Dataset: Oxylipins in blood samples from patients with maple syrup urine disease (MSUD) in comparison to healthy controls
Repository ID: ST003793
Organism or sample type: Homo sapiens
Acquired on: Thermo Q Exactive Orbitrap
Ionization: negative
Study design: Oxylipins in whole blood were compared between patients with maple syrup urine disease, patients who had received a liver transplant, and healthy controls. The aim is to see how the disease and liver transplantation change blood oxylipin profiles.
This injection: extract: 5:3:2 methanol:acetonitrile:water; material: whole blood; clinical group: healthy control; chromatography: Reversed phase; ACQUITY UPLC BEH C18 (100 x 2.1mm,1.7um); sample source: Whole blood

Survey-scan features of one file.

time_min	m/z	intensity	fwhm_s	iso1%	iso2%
2.16	608.249	8.9e5	12	31	-
2.18	541.266	1.3e6	2	31	-
2.18	313.120	9.1e6	2	19	2
2.19	331.131	1.1e6	2	18	-
2.19	383.154	1.1e6	2	19	-
2.21	490.187	1.1e6	2	26	-
2.22	389.136	2.1e6	2	20	-
2.23	255.114	2.8e6	2	17	-
2.23	462.178	1.3e6	2	27	-
2.24	178.050	4.2e6	3	9	-
2.25	134.060	8.9e6	3	8	-
2.25	189.112	5.4e6	3	10	-
2.25	580.254	9.0e5	15	-	-
2.26	199.097	1.2e6	3	13	-
2.27	313.120	1.0e7	2	19	2
2.27	532.234	4.1e6	3	25	3
2.29	171.102	2.9e6	4	10	-
2.29	530.218	2.1e6	5	25	-
2.29	409.224	1.1e6	22	25	-
2.29	566.275	9.2e5	14	30	-
2.30	145.086	3.3e7	3	8	1
2.30	158.975	2.4e6	43	-	-
2.30	185.118	1.2e6	3	11	-
2.30	213.074	1.1e6	3	9	-
2.32	134.060	7.9e6	2	8	-
2.32	178.050	5.7e6	3	10	-
2.32	448.213	3.7e6	4	20	3
2.32	233.085	9.1e5	8	11	-
2.32	143.107	8.7e5	3	-	-
2.34	225.113	9.3e5	4	15	-
2.35	162.055	6.1e6	2	10	-
2.35	614.332	9.1e5	4	34	-
2.36	407.208	1.6e6	3	25	-
2.36	526.279	9.8e5	4	27	-
2.38	498.192	1.0e6	3	25	-
2.38	201.113	3.6e6	2	11	-
2.40	632.287	9.1e5	9	-	-
2.42	313.120	5.4e6	2	20	2
2.42	213.113	1.6e6	3	12	-
2.43	564.259	2.5e6	15	29	-
2.43	528.264	9.2e5	2	33	-
2.43	227.129	1.6e6	5	14	-
2.44	413.201	1.1e6	2	24	10
2.45	271.109	1.6e6	2	18	-
2.47	502.223	3.6e6	3	25	3
2.48	259.112	8.4e6	2	11	4
2.48	159.102	2.8e6	2	8	-
2.48	225.124	1.9e6	2	12	-
2.48	228.160	8.8e5	2	13	-
2.49	365.197	8.8e5	12	23	-
2.51	424.155	3.1e6	3	21	3
2.51	385.224	1.8e6	22	22	-
2.51	340.153	1.5e6	2	14	-
2.53	461.240	1.1e6	14	23	-
2.53	656.287	3.4e6	3	37	-
2.56	157.086	1.8e6	3	8	-
2.56	463.256	1.2e6	7	24	-
2.56	393.229	1.1e6	18	-	-
2.57	313.120	9.6e6	2	19	2
2.58	199.133	1.2e6	3	11	-
2.59	171.102	3.5e6	3	10	-
2.60	309.102	8.7e5	3	14	-
2.63	658.303	1.7e6	6	35	-
2.63	592.290	8.7e5	30	33	-
2.64	208.061	1.2e7	2	11	1
2.64	164.071	1.1e7	2	10	-
2.64	115.075	2.1e6	2	6	-
2.65	367.159	1.4e7	3	21	4
2.65	462.229	1.6e6	3	24	-
2.67	500.208	5.6e6	4	25	3
2.67	192.066	1.5e6	2	11	-
2.68	313.120	8.6e6	4	18	2
2.68	197.118	9.7e5	4	13	-
2.70	215.128	2.1e6	3	12	-
2.71	474.228	1.1e6	3	22	-
2.72	383.208	1.1e6	37	22	-
2.72	210.113	8.5e5	2	12	-
2.72	273.135	1.1e6	2	14	-
2.77	369.174	2.9e6	3	21	4
2.77	616.291	4.0e6	4	33	-
2.77	115.075	1.2e6	2	7	-
2.78	242.176	9.0e6	3	15	1
2.79	159.102	1.8e6	3	9	-
2.79	391.213	1.1e6	4	23	-
2.79	157.086	3.7e6	3	9	-
2.79	474.228	1.3e6	2	22	-
2.80	369.229	2.4e6	13	22	-
2.84	397.206	1.1e6	3	22	-
2.85	141.091	1.8e6	3	9	-
2.85	213.113	7.9e6	3	12	-
2.87	367.213	3.0e6	34	22	-
2.87	445.245	3.8e6	12	-	-
2.87	215.128	9.0e5	2	14	-
2.88	171.102	2.7e6	5	10	-
2.88	254.623	2.1e6	4	35	-
2.89	510.253	1.2e6	4	26	-
2.89	446.248	9.9e5	11	16	-
2.91	127.112	2.4e6	3	9	-
2.91	239.090	8.9e5	3	13	-
2.91	125.096	8.6e5	3	10	-
